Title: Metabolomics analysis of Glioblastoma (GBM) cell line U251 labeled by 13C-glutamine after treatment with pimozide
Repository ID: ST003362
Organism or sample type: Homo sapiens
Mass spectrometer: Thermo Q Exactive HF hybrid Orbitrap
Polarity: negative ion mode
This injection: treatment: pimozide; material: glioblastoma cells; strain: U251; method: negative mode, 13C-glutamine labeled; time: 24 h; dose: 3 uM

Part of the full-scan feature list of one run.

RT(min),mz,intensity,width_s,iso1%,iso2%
7.25,407.192,3.4e5,4,-,-
7.25,451.081,3.4e5,2,-,-
7.25,568.023,2.7e5,3,-,-
7.25,504.031,2.1e5,1,-,-
7.25,276.080,2.0e5,1,-,-
7.26,300.069,1.2e6,2,-,-
7.26,368.055,7.8e5,3,-,-
7.26,240.028,6.9e5,4,-,-
7.26,251.989,6.6e5,4,-,-
7.26,238.021,4.3e5,3,-,-
7.26,395.192,3.6e5,4,-,-
7.26,400.021,2.7e5,4,-,-
7.26,453.233,2.6e5,4,-,-
7.26,387.964,2.3e5,4,-,-
7.26,195.051,2.1e5,1,-,-
7.26,481.229,2.0e5,3,-,-
7.26,171.038,1.1e6,3,-,-
7.26,153.067,8.9e5,3,-,-
7.26,295.052,4.9e5,2,-,-
7.26,132.049,3.2e5,1,-,-
7.26,362.055,2.9e5,1,-,-
7.26,565.112,2.7e5,2,-,-
7.26,308.016,2.7e5,4,-,-
7.26,234.043,2.1e5,1,-,-
7.26,228.049,1.1e6,3,6,-
7.26,74.025,8.3e5,2,-,-
7.26,273.070,8.2e5,2,19,-
7.26,345.089,8.0e5,2,-,-
7.26,538.112,5.9e5,2,-,-
7.26,131.045,5.6e5,2,-,-
7.26,516.131,4.0e5,2,-,-
7.26,333.155,3.4e5,4,-,-
7.26,346.093,3.3e5,2,-,-
7.26,514.051,3.2e5,3,-,-
7.26,224.989,3.1e5,1,-,-
7.26,435.059,2.5e5,2,-,-
7.26,469.228,2.4e5,2,-,-
7.26,450.058,2.3e5,3,-,-
7.26,533.095,2.2e5,1,-,-
7.26,319.094,1.9e5,2,-,-
7.26,253.040,1.8e5,1,-,-
7.26,161.994,1.8e5,1,-,-
7.26,217.043,1.7e6,3,-,-
7.26,432.049,1.4e6,3,-,-
7.26,315.081,9.9e5,2,9,-
7.26,250.030,9.6e5,4,-,-
7.26,323.107,8.6e5,2,-,-
7.26,337.065,6.8e5,2,14,-
7.26,359.044,6.2e5,2,-,-
7.26,500.036,6.0e5,3,-,-
7.26,152.060,4.3e5,2,-,-
7.26,543.129,4.3e5,2,-,-
7.26,339.009,3.9e5,4,-,-
7.26,340.073,3.5e5,2,-,-
7.26,519.068,3.5e5,2,-,-
7.26,427.032,3.0e5,2,-,-
7.26,587.056,2.7e5,3,-,-
7.26,209.021,2.6e5,2,-,-
7.26,167.018,2.3e5,1,-,-
7.26,154.947,2.3e5,1,-,-
7.26,207.049,2.2e5,1,-,-
7.26,271.021,2.0e5,2,-,-
7.26,99.045,2.0e5,2,-,-
7.26,555.078,1.9e5,2,-,-
7.26,494.148,1.9e5,1,-,-
7.27,257.006,1.6e6,4,-,-
7.27,437.066,1.5e6,3,-,-
7.27,324.993,9.2e5,4,-,-
7.27,218.047,8.1e5,3,-,-
7.27,307.012,7.4e5,4,-,-
7.27,367.072,5.2e5,3,21,-
7.27,385.052,4.5e5,2,-,-
7.27,560.095,4.1e5,2,-,-
7.27,380.035,4.0e5,2,-,-
7.27,187.043,4.0e5,3,-,-
7.27,406.996,4.0e5,4,-,-
7.27,573.041,3.8e5,3,-,-
7.27,358.053,3.8e5,2,-,-
7.27,318.091,3.8e5,2,-,-
7.27,324.111,3.6e5,2,-,-
7.27,363.070,3.4e5,2,-,-
7.27,521.148,3.4e5,2,-,-
7.27,189.039,3.1e5,1,-,-
7.27,453.039,3.0e5,2,-,-
7.27,446.064,2.6e5,2,-,-
7.27,465.234,2.2e5,2,-,-
7.27,655.044,1.8e5,3,-,-
7.27,173.957,1.8e5,2,-,-
7.27,505.052,7.2e5,3,-,-
7.27,105.066,6.4e5,3,-,-
7.27,582.039,3.0e5,3,-,-
7.27,366.068,1.8e5,2,-,-
7.27,235.024,4.7e5,3,-,-
7.27,448.022,2.4e5,2,-,-
7.27,187.997,2.2e5,2,-,-
7.27,628.084,1.9e5,2,-,-
7.28,392.980,4.8e5,4,-,-
7.28,152.067,1.9e5,2,-,-
7.29,87.009,2.7e5,10,-,-
7.29,460.968,2.2e5,2,-,-
7.29,277.995,3.0e5,6,-,-
7.29,69.009,2.0e5,11,-,-
7.30,480.953,1.7e6,6,-,-
7.30,576.973,3.0e5,5,-,-
7.30,466.938,1.5e6,5,-,-
7.30,428.940,5.6e5,8,-,-
7.30,345.982,3.7e5,7,-,-
7.30,317.951,2.9e5,7,-,-
7.30,399.954,2.6e5,5,-,-
7.30,130.087,2.0e5,27,-,-
7.31,426.982,1.2e6,6,-,-
7.31,496.927,5.2e5,7,-,-
7.31,520.910,2.5e5,4,-,-
7.31,468.896,2.1e5,6,-,-
7.31,414.924,7.2e5,8,-,-
7.31,452.922,6.1e5,5,-,-
7.31,564.915,2.9e5,5,-,-
7.31,550.899,2.4e5,6,-,-
7.31,264.980,2.1e5,7,-,-
7.31,374.969,2.0e5,7,-,-
7.31,494.969,1.0e6,5,-,-
7.31,548.940,8.1e5,5,-,-
7.31,534.925,6.3e5,5,-,-
7.31,400.909,3.9e5,7,-,-
7.31,440.997,2.9e5,5,-,-
7.31,510.943,2.8e5,6,-,-
7.31,413.970,2.5e5,5,33,-
7.31,332.968,2.1e5,5,-,-
7.31,373.011,1.9e5,5,-,-
7.32,562.957,5.9e5,5,-,-
7.32,616.929,3.4e5,5,-,-
7.32,578.930,2.1e5,6,-,-
7.32,644.960,1.9e5,5,-,-
7.32,602.912,2.2e5,5,-,-
7.32,482.912,4.9e5,6,-,-
7.32,508.985,3.6e5,5,-,-
7.32,630.945,3.2e5,5,-,-
7.32,481.957,1.8e5,4,-,-
7.32,292.965,3.3e5,13,-,-
7.33,662.101,7.4e5,3,26,5
7.33,442.956,2.3e5,7,-,-
7.33,134.047,3.2e5,21,-,-
7.33,210.962,2.2e5,13,-,-
7.33,730.089,3.6e5,3,-,-
7.34,306.981,2.9e5,3,-,-
7.34,328.963,2.2e5,2,-,-
7.34,238.993,6.2e5,3,-,-
7.34,104.954,2.3e5,14,-,-
7.34,364.039,2.0e5,2,-,-
7.35,171.006,1.7e6,3,3,-
7.35,418.010,2.2e5,3,-,-
7.35,350.023,4.9e5,3,8,-
7.35,196.947,2.8e5,22,-,-
7.35,282.035,1.2e6,3,7,-
7.38,410.031,1.1e6,2,17,-
7.38,343.047,4.8e5,2,21,-
7.38,130.958,2.9e5,27,-,-
7.38,386.007,2.1e5,2,-,-
7.38,500.000,2.4e5,2,-,-
7.38,424.047,2.0e5,2,-,-
7.38,302.051,1.2e6,2,13,-
7.38,432.013,7.3e5,2,15,-
7.38,364.024,4.3e5,2,-,-
7.38,521.982,2.2e5,3,-,-
7.38,453.995,2.1e5,2,-,-
7.38,296.999,2.8e5,3,-,-
7.38,358.018,2.5e5,2,16,-
7.39,229.011,6.3e5,3,-,-
7.41,300.048,2.1e5,3,-,-
7.42,214.033,3.8e5,3,-,-
7.42,296.051,2.8e5,6,-,-
7.42,292.996,2.4e5,3,-,-
7.42,204.031,1.5e6,3,-,-
7.42,168.043,1.1e6,5,3,-
7.42,289.987,9.6e5,3,8,11
7.42,294.000,7.4e5,3,-,-
7.42,225.009,5.8e5,3,-,-
7.42,203.028,5.1e5,3,-,-
7.42,91.050,4.9e5,3,-,-
7.42,304.002,3.8e5,3,-,-
7.42,237.973,3.7e5,3,-,-
7.42,357.974,3.5e5,3,-,-
7.42,242.079,2.9e5,5,-,-
7.42,386.022,2.7e5,4,-,-
7.42,371.990,2.7e5,3,-,-
7.42,218.046,2.7e5,3,-,-
7.42,241.987,2.6e5,3,-,-
7.42,308.016,2.4e5,3,-,-
7.42,376.003,2.3e5,3,-,-
7.42,236.014,2.3e5,3,-,-
7.42,154.012,2.1e5,3,-,-
7.42,305.960,2.0e5,3,-,-
7.42,88.040,4.4e5,4,-,-
7.42,361.987,2.8e5,3,-,-
7.44,364.039,2.4e5,5,-,-
7.46,168.991,3.1e5,3,-,-
7.47,198.049,2.0e5,13,-,-
7.50,287.994,2.9e5,3,-,-
7.50,457.954,2.1e5,4,-,-
7.50,383.959,5.2e5,4,9,10
